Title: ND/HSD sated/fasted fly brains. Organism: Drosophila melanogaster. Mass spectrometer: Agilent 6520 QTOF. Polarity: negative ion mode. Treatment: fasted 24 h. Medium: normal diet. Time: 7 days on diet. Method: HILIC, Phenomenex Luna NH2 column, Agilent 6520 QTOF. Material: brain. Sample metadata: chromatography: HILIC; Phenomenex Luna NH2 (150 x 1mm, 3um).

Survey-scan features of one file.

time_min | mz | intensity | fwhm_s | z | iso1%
27.52 | 699.495 | 1.5e3 | 12 | 1 | 41
27.52 | 442.872 | 1.4e3 | 13 | - | -
27.52 | 673.481 | 1.1e3 | 9 | 1 | 51
27.52 | 934.424 | 7.7e2 | 12 | - | -
27.54 | 631.253 | 1.4e3 | 8 | 1 | 45
27.54 | 350.912 | 7.4e2 | 12 | - | -
27.54 | 699.804 | 7.2e2 | 15 | - | -
27.55 | 413.862 | 2.0e3 | 14 | - | -
27.55 | 475.299 | 1.6e3 | 9 | 1 | 40
27.55 | 314.900 | 1.2e3 | 17 | - | -
27.55 | 478.836 | 9.6e2 | 89 | - | -
27.55 | 829.435 | 9.3e2 | 13 | - | -
27.55 | 256.238 | 8.2e2 | 10 | - | -
27.57 | 138.936 | 1.5e3 | 39 | - | -
27.57 | 691.975 | 1.1e3 | 49 | - | -
27.57 | 417.078 | 7.9e2 | 18 | - | -
27.59 | 213.013 | 1.1e3 | 14 | - | -
27.60 | 340.896 | 8.1e2 | 15 | - | -
27.60 | 247.048 | 7.8e2 | 12 | - | -
27.60 | 193.053 | 7.7e2 | 21 | - | -
27.60 | 635.291 | 7.0e2 | 5 | - | -
27.60 | 726.788 | 6.8e2 | 88 | - | -
27.62 | 176.930 | 9.5e2 | 36 | - | -
27.62 | 319.891 | 6.8e2 | 5 | - | -
27.64 | 581.816 | 9.3e2 | 28 | - | -
27.64 | 734.771 | 9.1e2 | 23 | - | -
27.65 | 700.798 | 9.7e2 | 40 | 1 | 62
27.65 | 554.813 | 9.5e2 | 12 | - | -
27.65 | 537.804 | 7.8e2 | 8 | - | -
27.65 | 614.783 | 6.9e2 | 55 | - | -
27.65 | 434.971 | 6.8e2 | 33 | - | -
27.67 | 253.020 | 9.1e2 | 16 | - | -
27.67 | 381.906 | 6.6e2 | 56 | - | -
27.69 | 613.790 | 6.6e2 | 18 | - | -
27.70 | 287.912 | 1.3e3 | 109 | - | -
27.70 | 516.816 | 9.0e2 | 15 | - | -
27.70 | 708.774 | 8.5e2 | 15 | - | -
27.72 | 192.903 | 1.8e3 | 131 | - | -
27.72 | 683.792 | 9.0e2 | 43 | - | -
27.74 | 330.913 | 1.5e3 | 36 | - | -
27.77 | 630.795 | 9.5e2 | 38 | 1 | 43
27.77 | 152.931 | 8.0e2 | 64 | - | -
27.79 | 272.881 | 9.4e2 | 21 | - | -
27.80 | 366.889 | 7.2e2 | 22 | - | -
27.82 | 622.818 | 9.9e2 | 11 | - | -
27.84 | 313.908 | 7.0e2 | 14 | - | -
27.84 | 319.887 | 6.6e2 | 15 | - | -
27.87 | 314.904 | 1.2e3 | 30 | - | -
27.87 | 655.795 | 1.0e3 | 26 | - | -
27.89 | 291.085 | 1.4e3 | 30 | - | -
27.89 | 208.070 | 1.3e3 | 47 | - | -
27.89 | 254.905 | 1.0e3 | 30 | - | -
27.89 | 683.785 | 8.5e2 | 12 | 1 | 57
27.90 | 166.026 | 6.6e2 | 13 | - | -
27.92 | 691.970 | 8.8e2 | 15 | - | -
27.92 | 604.810 | 6.9e2 | 11 | - | -
27.94 | 551.819 | 7.7e2 | 45 | - | -
27.95 | 434.967 | 6.9e2 | 18 | - | -
27.97 | 285.099 | 1.0e3 | 67 | - | -
27.97 | 554.818 | 9.5e2 | 21 | - | -
27.97 | 797.453 | 9.0e2 | 36 | 2 | 80
27.97 | 672.753 | 6.8e2 | 36 | - | -
27.99 | 235.184 | 1.1e3 | 7 | - | -
27.99 | 138.938 | 1.0e3 | 9 | - | -
28.00 | 353.857 | 1.3e3 | 58 | - | -
28.00 | 356.995 | 8.9e2 | 38 | - | -
28.00 | 198.954 | 6.7e2 | 53 | - | -
28.05 | 502.837 | 1.3e3 | 44 | - | -
28.05 | 537.809 | 9.2e2 | 32 | 1 | 52
28.07 | 723.480 | 1.9e3 | 203 | - | -
28.07 | 208.070 | 1.4e3 | 15 | - | -
28.07 | 697.466 | 8.5e2 | 37 | 2 | 70
28.07 | 724.986 | 8.4e2 | 52 | - | -
28.07 | 734.762 | 8.0e2 | 13 | - | -
28.07 | 400.859 | 7.6e2 | 13 | - | -
28.07 | 330.978 | 6.7e2 | 9 | - | -
28.09 | 270.881 | 2.0e3 | 46 | - | -
28.09 | 173.076 | 1.2e3 | 190 | - | -
28.09 | 399.865 | 1.1e3 | 10 | - | -
28.09 | 233.045 | 8.6e2 | 25 | - | -
28.10 | 596.806 | 1.1e3 | 6 | - | -
28.10 | 655.794 | 9.1e2 | 104 | - | -
28.10 | 177.043 | 7.3e2 | 8 | - | -
28.12 | 710.472 | 1.4e3 | 158 | 2 | 97
28.12 | 640.774 | 7.6e2 | 15 | - | -
28.14 | 371.866 | 9.6e2 | 13 | - | -
28.14 | 417.074 | 7.7e2 | 16 | - | -
28.15 | 723.981 | 1.8e3 | 48 | - | -
28.15 | 194.902 | 7.9e2 | 10 | - | -
28.15 | 195.034 | 7.3e2 | 21 | - | -
28.19 | 413.824 | 1.2e3 | 14 | - | -
28.19 | 553.824 | 1.1e3 | 9 | - | -
28.19 | 356.994 | 1.0e3 | 25 | - | -
28.20 | 724.485 | 1.4e3 | 34 | - | -
28.20 | 285.048 | 1.3e3 | 42 | - | -
28.20 | 330.917 | 1.1e3 | 9 | - | -
28.22 | 413.875 | 1.3e3 | 14 | - | -
28.22 | 554.817 | 9.8e2 | 50 | - | -
28.24 | 810.463 | 9.7e2 | 105 | 1 | 80
28.24 | 417.073 | 7.7e2 | 25 | - | -
